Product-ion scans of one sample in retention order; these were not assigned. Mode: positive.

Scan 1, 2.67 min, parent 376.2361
70.065/15 86.099/9 105.043/7 120.083/37 121.088/12 137.077/7 146.063/8 153.125/5 156.073/6 172.045/7 185.096/7 211.143/5 217.141/12 226.140/5 229.157/100 230.163/20 243.176/7 244.141/6 245.138/10 258.153/7 259.976/5 263.147/7

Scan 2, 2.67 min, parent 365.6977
70.070/19 84.070/7 93.047/10 94.071/9 106.110/6 115.091/8 120.081/7 122.062/8 147.116/17 149.121/8 165.067/8 167.086/95 168.089/9 169.090/7 178.092/6 211.093/9 217.142/24 242.114/7 244.169/100 245.170/12 253.065/9 347.135/7

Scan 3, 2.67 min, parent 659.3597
120.090/5 141.102/9 142.110/4 169.100/26 183.142/4 199.111/25 217.135/12 227.108/42 228.107/10 229.131/7 230.121/9 245.126/12 248.141/5 298.166/7 316.172/16 324.234/6 326.179/7 344.187/100 345.184/16 471.223/6 491.257/16 492.256/7

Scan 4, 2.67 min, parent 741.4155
115.091/13 155.084/46 183.152/61 211.139/14 217.135/39 230.120/100 240.176/18 244.134/14 252.134/28 302.153/30 326.205/14 337.226/43 365.225/34 370.212/13 399.205/20 484.292/80 485.299/23 512.286/81 513.287/33 581.363/13 594.322/18 724.383/12

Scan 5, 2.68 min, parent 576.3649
70.065/14 110.075/32 141.099/9 178.135/38 183.154/77 211.149/100 213.136/8 223.158/85 224.159/8 229.154/40 251.154/61 252.147/12 261.142/11 302.055/10 323.206/9 326.212/49 327.228/17 362.150/8 431.194/10 439.290/14 461.284/33 466.182/11

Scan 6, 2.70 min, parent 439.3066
70.067/5 86.099/8 116.074/7 183.153/84 184.155/6 211.148/100 212.151/10 229.157/21 255.173/3 324.232/4 326.210/10

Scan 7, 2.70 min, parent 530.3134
70.066/6 120.082/11 127.089/18 155.084/40 156.089/6 183.154/4 217.136/28 218.139/5 229.157/100 230.157/16 240.173/4 245.129/20 246.134/4 270.149/5 284.138/7 286.180/30 302.153/5 337.222/6 383.231/31 384.234/7 393.215/4 399.195/4

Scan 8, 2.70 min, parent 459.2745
70.069/7 126.054/9 167.121/6 169.135/19 170.138/3 197.136/10 263.141/100 264.146/11 360.194/56 361.198/9 364.217/7

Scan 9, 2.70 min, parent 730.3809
70.071/4 101.109/7 116.077/4 120.086/6 129.105/9 147.114/16 164.799/5 170.069/4 215.152/4 217.136/27 226.154/13 229.158/6 243.086/7 244.169/100 245.163/12 258.149/4 263.150/4 340.135/12 391.240/5 439.299/4 459.211/7 488.287/13

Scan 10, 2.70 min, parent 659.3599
70.068/5 120.086/6 141.106/11 169.100/23 183.115/5 199.111/12 217.135/6 227.107/25 228.111/4 229.123/11 245.127/8 247.132/5 298.158/5 316.170/6 344.184/100 345.187/10 413.216/3 491.249/9 492.253/3 588.303/3

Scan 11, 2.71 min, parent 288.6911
86.101/11 110.075/100 111.071/7 116.068/7 136.094/7 138.071/8 155.095/7 165.143/13 172.112/6 178.136/87 179.148/6 187.100/7 190.115/10 206.154/9 216.057/7 223.158/50 224.165/16 227.139/8 229.131/8 251.156/31 251.233/8 270.197/6

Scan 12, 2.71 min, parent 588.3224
70.061/8 102.059/12 110.073/8 120.080/22 155.079/11 185.169/9 199.107/13 200.117/9 211.142/13 213.099/10 215.144/9 217.134/54 227.106/45 229.127/43 245.130/27 247.135/16 263.162/20 263.947/10 344.181/100 345.191/29 360.193/8 491.246/11

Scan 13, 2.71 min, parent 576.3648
110.076/12 120.087/10 158.118/8 178.139/14 183.150/50 188.139/8 206.131/8 211.147/81 212.144/11 217.136/11 223.158/100 224.161/18 229.156/17 245.114/13 251.152/77 252.154/10 279.154/8 282.155/8 326.210/47 344.179/12 439.297/11 461.291/15

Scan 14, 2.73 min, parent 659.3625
120.084/8 141.106/18 169.100/25 199.112/15 217.137/9 227.107/34 228.109/5 229.123/15 245.130/6 247.131/7 298.159/6 316.169/8 326.173/4 344.187/100 345.188/16 491.250/9

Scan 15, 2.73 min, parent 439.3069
70.068/4 86.098/6 98.064/6 116.075/9 183.152/100 184.155/9 211.148/97 212.149/14 229.156/22 324.229/7 326.211/13 327.213/3

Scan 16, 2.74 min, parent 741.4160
70.069/9 155.084/28 183.152/20 211.150/8 213.085/9 217.135/29 230.117/100 240.179/9 245.130/16 252.138/17 268.171/11 302.152/28 337.224/42 338.226/10 365.221/34 484.292/43 485.298/12 497.269/8 512.287/63 513.289/16 514.301/9 594.328/13

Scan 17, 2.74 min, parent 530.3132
70.069/4 120.085/6 127.090/17 155.082/23 156.084/4 183.152/4 217.134/14 229.157/100 230.158/15 245.134/8 284.138/4 286.179/15 287.185/6 302.153/8 383.232/17 384.230/3 393.220/3

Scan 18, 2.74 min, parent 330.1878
70.068/20 72.080/17 84.044/15 118.091/13 120.085/27 121.088/20 123.095/13 137.073/11 141.105/56 152.101/17 169.102/72 170.103/11 183.118/39 199.119/12 217.135/100 221.193/12 227.115/20 245.133/49 270.168/41 272.170/13 298.155/87 299.163/15

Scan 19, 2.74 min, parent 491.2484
70.069/13 104.055/33 114.053/6 116.073/14 120.084/40 137.107/6 173.111/12 181.102/23 201.111/96 217.137/69 218.140/9 229.102/29 245.131/100 246.130/19 263.142/59 328.168/12 358.158/15 360.192/26 361.193/6 376.174/92 377.172/9 427.034/7

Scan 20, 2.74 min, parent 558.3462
70.068/7 171.151/9 195.115/5 199.149/5 200.153/3 263.143/100 264.145/19 360.196/92 361.199/24

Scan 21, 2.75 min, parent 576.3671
110.075/36 136.094/16 139.061/9 173.066/9 178.142/34 183.154/69 211.145/88 212.148/20 217.137/12 222.133/11 223.161/100 224.166/11 227.110/14 229.156/40 251.155/95 263.146/22 326.209/41 344.179/10 433.290/10 461.285/12 491.255/12 576.361/13

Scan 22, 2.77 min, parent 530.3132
70.068/6 120.084/6 127.089/28 155.083/28 183.150/6 217.137/12 229.157/100 230.159/12 233.095/4 245.130/4 252.136/3 257.128/3 274.156/3 284.138/6 286.181/12 287.184/3 302.154/9 383.228/15

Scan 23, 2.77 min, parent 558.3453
70.065/10 72.084/5 126.059/7 167.121/7 169.138/4 171.156/4 195.117/5 199.149/3 229.153/5 263.142/96 264.145/12 265.143/3 327.207/5 360.194/100 361.197/21

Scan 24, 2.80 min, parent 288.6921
68.051/3 70.065/13 83.063/6 87.102/7 110.074/100 111.079/6 116.072/13 123.081/4 128.008/4 134.101/4 147.050/3 150.088/3 152.125/4 160.007/4 161.105/4 178.137/69 179.143/7 206.128/8 220.133/3 223.159/40 251.155/21 252.157/6

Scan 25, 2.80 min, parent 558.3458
120.085/3 129.107/3 171.156/8 195.118/6 196.125/4 199.140/5 217.139/7 229.162/6 263.141/100 264.146/11 265.150/4 326.208/3 327.209/3 360.194/87 361.196/15 362.196/6 391.114/3

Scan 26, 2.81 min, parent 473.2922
70.068/10 86.099/4 120.080/6 139.092/3 145.070/5 176.123/4 183.151/12 211.143/3 215.142/9 216.151/4 217.135/58 218.141/11 229.157/100 230.161/13 245.128/11 247.062/5 263.144/7 281.117/8 326.214/4 371.132/3 374.220/4 376.222/7

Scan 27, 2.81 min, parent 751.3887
136.079/10 166.087/9 167.082/9 169.134/18 181.100/8 197.132/24 209.096/17 233.130/28 245.128/9 247.107/8 261.127/60 263.137/41 264.144/11 315.174/12 326.179/30 328.174/7 360.196/17 374.166/13 392.179/19 461.239/13 489.232/100 490.237/53

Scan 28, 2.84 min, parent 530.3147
70.067/5 120.083/7 127.089/16 155.084/24 183.152/4 217.135/6 229.159/100 230.161/7 245.131/5 274.159/3 284.144/6 286.179/7 302.156/4 383.233/8

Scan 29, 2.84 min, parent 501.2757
127.087/13 136.078/32 155.084/53 183.089/13 183.150/48 204.139/18 213.090/37 217.138/20 229.104/14 230.116/100 231.121/24 233.133/30 245.134/26 246.126/12 252.138/31 261.126/37 301.196/19 318.136/17 337.228/48 365.220/29 390.188/12 408.189/24

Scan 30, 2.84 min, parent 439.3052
70.065/5 116.070/4 126.057/5 148.076/4 165.104/3 183.152/40 184.153/4 195.113/3 197.158/4 211.148/14 212.152/5 213.134/3 229.159/100 230.161/8 231.162/4 233.133/3 255.056/4 257.044/4 283.860/4 326.213/63 327.214/13 351.176/4

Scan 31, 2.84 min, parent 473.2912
70.069/13 86.099/6 120.087/7 132.079/4 161.081/4 183.155/8 211.139/4 215.140/4 217.138/18 229.159/100 230.158/6 231.113/5 245.129/10 247.049/11 248.151/6 249.105/6 254.150/4 263.154/7 274.150/4 344.668/4 360.203/6 376.233/5

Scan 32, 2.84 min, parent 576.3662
84.042/8 116.084/8 168.072/8 175.127/9 178.136/26 183.157/21 184.146/15 198.111/8 206.140/13 211.146/40 223.156/39 226.150/7 229.158/41 231.104/8 234.119/12 239.117/9 251.153/100 306.234/10 326.206/22 360.114/8 389.703/8 566.201/8

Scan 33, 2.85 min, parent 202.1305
130.074/7 159.070/100 160.073/22 172.081/4 202.127/51

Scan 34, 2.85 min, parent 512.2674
120.087/41 121.088/16 136.078/64 147.050/20 155.054/15 201.133/18 213.088/19 217.136/100 218.137/18 230.124/18 231.120/19 233.135/18 261.123/28 284.139/16 308.666/18 314.193/15 359.208/39 405.205/17 416.215/19 430.258/19 468.206/18 502.254/17

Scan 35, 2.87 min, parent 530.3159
127.090/14 155.085/23 183.153/3 217.137/4 229.159/100 230.161/8 284.142/5 302.155/4

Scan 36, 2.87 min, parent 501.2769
70.067/9 133.062/7 136.079/20 155.083/28 183.152/26 204.134/7 213.090/18 217.139/13 230.116/100 231.119/12 233.129/15 240.174/6 245.132/14 252.137/14 261.125/23 301.192/11 329.182/15 337.225/21 338.228/6 365.215/7 399.198/9 408.188/6

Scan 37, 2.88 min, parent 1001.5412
155.084/21 183.153/31 211.143/10 229.158/11 230.113/80 233.131/17 240.176/10 245.133/16 252.137/27 261.128/11 337.225/100 338.228/21 365.219/54 366.220/19 390.175/12 399.200/12 476.253/14 484.297/13 505.249/10 594.324/69 595.327/21 772.406/14

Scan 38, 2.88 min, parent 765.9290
120.086/3 127.087/10 136.078/5 155.084/13 183.149/5 229.157/100 230.150/12 231.132/3 252.134/9 261.128/8 274.157/6 284.141/4 302.155/15 337.227/15 365.219/7 366.221/4 376.224/8 399.201/5 530.299/22 594.326/9

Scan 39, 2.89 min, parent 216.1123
119.070/6 130.069/6 146.067/8 156.085/7 158.062/9 159.070/21 168.080/9 171.076/8 172.081/8 174.057/14 175.065/11 176.068/8 180.087/5 182.100/10 183.078/26 184.075/24 186.058/25 188.069/7 198.096/100 199.098/27 200.070/12 216.110/16

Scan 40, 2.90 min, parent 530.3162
120.084/3 127.090/19 155.085/21 229.159/100 230.158/10 284.141/5

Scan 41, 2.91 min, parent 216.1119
93.035/7 103.053/7 144.089/8 145.074/11 154.067/19 159.071/12 160.077/8 163.056/7 170.061/26 172.077/24 173.094/6 174.091/6 182.103/10 183.071/36 184.077/27 185.079/11 186.060/15 196.071/7 198.093/100 199.105/17 214.094/7 216.109/25

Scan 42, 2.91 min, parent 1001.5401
120.085/17 136.082/11 155.084/12 183.150/11 229.159/15 230.117/100 231.118/13 233.134/23 240.170/10 245.129/26 252.139/24 261.128/21 337.226/76 338.230/19 365.220/59 390.178/19 484.294/13 512.292/11 594.325/75 595.335/10 744.408/10 772.394/11

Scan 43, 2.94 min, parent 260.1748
116.077/20 130.065/22 146.065/30 147.070/25 159.072/54 160.078/30 162.061/16 163.045/22 172.083/13 175.064/100 176.073/16 177.080/26 185.091/25 186.086/37 188.087/31 198.086/20 242.149/19 243.151/26 258.150/21

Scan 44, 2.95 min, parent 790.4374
120.083/9 127.087/10 155.078/19 183.154/9 229.157/45 230.161/9 233.133/28 245.127/17 255.106/10 261.125/33 270.150/10 286.178/25 337.221/15 383.232/100 384.232/20 388.220/9 390.185/12 398.255/9 408.188/9 505.245/9 530.295/21 609.337/13

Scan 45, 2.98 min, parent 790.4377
126.061/5 136.075/6 155.083/11 229.157/49 230.169/6 233.136/14 245.128/5 261.127/12 262.134/6 286.178/18 287.183/8 326.202/5 337.228/5 365.217/4 383.232/100 384.228/15 385.233/5 390.186/4 399.199/7 530.290/10 562.267/4 627.345/8

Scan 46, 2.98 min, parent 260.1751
120.080/14 144.047/13 146.062/19 147.076/14 158.060/27 159.064/63 160.075/10 162.056/40 168.080/16 172.078/42 175.064/100 176.078/30 185.082/18 186.092/43 187.097/18 188.068/9 198.093/14 214.934/11 225.106/11 229.169/11 242.152/10 258.179/17

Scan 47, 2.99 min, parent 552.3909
86.097/14 96.084/6 136.078/6 169.172/6 183.151/31 211.147/44 212.149/7 213.088/6 213.171/4 229.157/100 230.113/5 235.152/4 239.176/5 244.135/5 297.167/6 298.167/6 309.196/6 327.158/6 379.677/5 421.294/10 439.268/7 520.116/5

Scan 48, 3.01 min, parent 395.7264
70.068/17 110.072/12 119.051/8 120.082/19 127.088/23 136.079/100 137.082/9 155.082/23 199.129/8 204.140/8 217.139/43 218.135/12 229.160/45 231.118/12 233.135/43 234.134/8 245.130/47 261.122/27 262.124/14 290.153/8 302.156/11 318.147/8

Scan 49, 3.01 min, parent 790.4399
120.083/9 136.079/12 155.086/18 217.139/8 229.158/58 230.163/12 233.130/18 245.132/8 252.140/6 261.125/22 286.180/29 287.186/5 302.156/6 383.230/100 384.233/17 385.240/5 390.186/5 408.192/14 505.242/7 530.300/21 562.258/6 627.352/5

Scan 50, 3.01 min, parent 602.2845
167.085/18 183.153/7 184.086/6 195.112/8 197.931/5 217.136/100 218.137/19 243.087/10 244.127/5 245.129/51 246.130/10 257.092/14 263.131/13 274.139/5 295.192/6 312.134/7 331.171/6 333.983/5 340.134/35 341.138/9 360.193/16 361.206/6

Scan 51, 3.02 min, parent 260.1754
77.042/15 105.056/12 114.094/14 146.070/22 147.067/26 158.064/20 159.070/47 160.083/15 162.058/11 167.081/11 172.081/10 174.057/15 175.065/100 180.053/12 186.062/17 187.134/11 188.086/25 198.090/21 214.122/15 218.151/11 242.152/14 258.157/10

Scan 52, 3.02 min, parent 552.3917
70.069/5 86.099/12 114.094/4 136.068/5 155.150/4 166.061/4 181.123/4 183.150/24 184.153/10 211.147/64 212.144/7 229.157/100 230.158/13 255.177/4 285.117/4 306.216/5 313.143/4 324.231/13 367.200/5 407.260/4 421.279/4 439.289/6

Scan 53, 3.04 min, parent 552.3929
86.099/5 183.151/41 211.145/57 212.152/7 229.157/100 230.161/8 306.220/4 324.228/18 342.239/4

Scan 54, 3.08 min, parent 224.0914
152.050/7 153.046/3 170.061/4 179.063/100 180.067/15 181.077/7 197.072/6 207.057/34 208.064/7

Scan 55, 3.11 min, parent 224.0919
152.052/6 153.048/5 179.064/100 180.066/15 181.078/9 197.074/5 207.059/40 208.061/5

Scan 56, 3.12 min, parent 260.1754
116.056/8 128.052/13 129.013/10 133.055/10 146.062/37 147.072/45 158.062/17 159.070/44 162.056/16 171.068/9 172.076/21 173.083/10 175.067/100 176.069/10 177.072/9 182.091/9 186.083/28 188.074/20 198.117/8 215.140/10 242.159/12 258.153/12

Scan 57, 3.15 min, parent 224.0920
120.052/4 128.052/6 130.043/3 152.050/7 153.047/4 170.061/9 171.063/5 171.878/3 178.034/8 179.064/100 180.066/16 181.075/7 196.093/6 197.073/9 207.057/42 208.053/9 222.019/5

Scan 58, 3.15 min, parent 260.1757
118.070/12 146.066/22 147.069/42 158.058/13 159.070/50 160.074/13 162.051/33 164.080/13 172.076/28 173.089/12 175.065/100 176.071/32 186.087/27 187.096/15 188.077/21 189.084/14 196.071/21 198.092/15 199.108/11 214.088/10 242.153/22 258.154/20

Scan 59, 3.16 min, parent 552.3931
146.031/10 155.087/6 176.073/7 183.150/26 184.112/7 188.147/7 211.155/30 212.094/7 229.155/100 230.158/8 244.096/9 270.217/7 290.079/10 301.180/7 306.223/7 324.233/23 325.219/8 334.124/8 341.222/8 377.123/10 422.292/8 436.183/10

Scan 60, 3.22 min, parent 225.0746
102.034/5 117.054/4 120.047/10 150.036/11 152.051/13 153.052/9 154.045/5 159.065/5 162.029/3 167.123/4 170.062/8 171.062/4 172.066/4 178.035/20 179.063/100 180.067/27 190.999/5 197.073/14 198.076/4 207.059/48 208.059/7 217.051/5

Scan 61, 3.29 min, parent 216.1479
120.052/9 130.064/13 144.047/15 146.062/12 158.972/7 159.071/100 160.079/43 172.081/34 174.082/11 177.046/11 214.168/13

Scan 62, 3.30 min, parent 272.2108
107.064/17 131.969/18 159.071/90 160.069/18 172.073/50 173.100/16 184.081/35 185.080/29 185.985/24 186.089/22 198.084/18 207.065/14 223.017/21 229.169/14 234.019/16 270.190/100

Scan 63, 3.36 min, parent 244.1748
84.082/11 130.064/16 158.053/26 159.072/100 160.071/12 162.061/11 172.072/38 173.081/21 174.057/9 175.062/19 184.072/31 185.082/21 186.083/10 187.108/10 198.093/11 200.107/10 202.958/12 209.087/18 210.096/23 212.112/23 242.166/11

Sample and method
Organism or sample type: Pseudomonas aeruginosa
Mass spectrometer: microTOF LC
Sample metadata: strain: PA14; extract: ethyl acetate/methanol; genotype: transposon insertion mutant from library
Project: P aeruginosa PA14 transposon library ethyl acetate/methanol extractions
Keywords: proteomics
MassIVE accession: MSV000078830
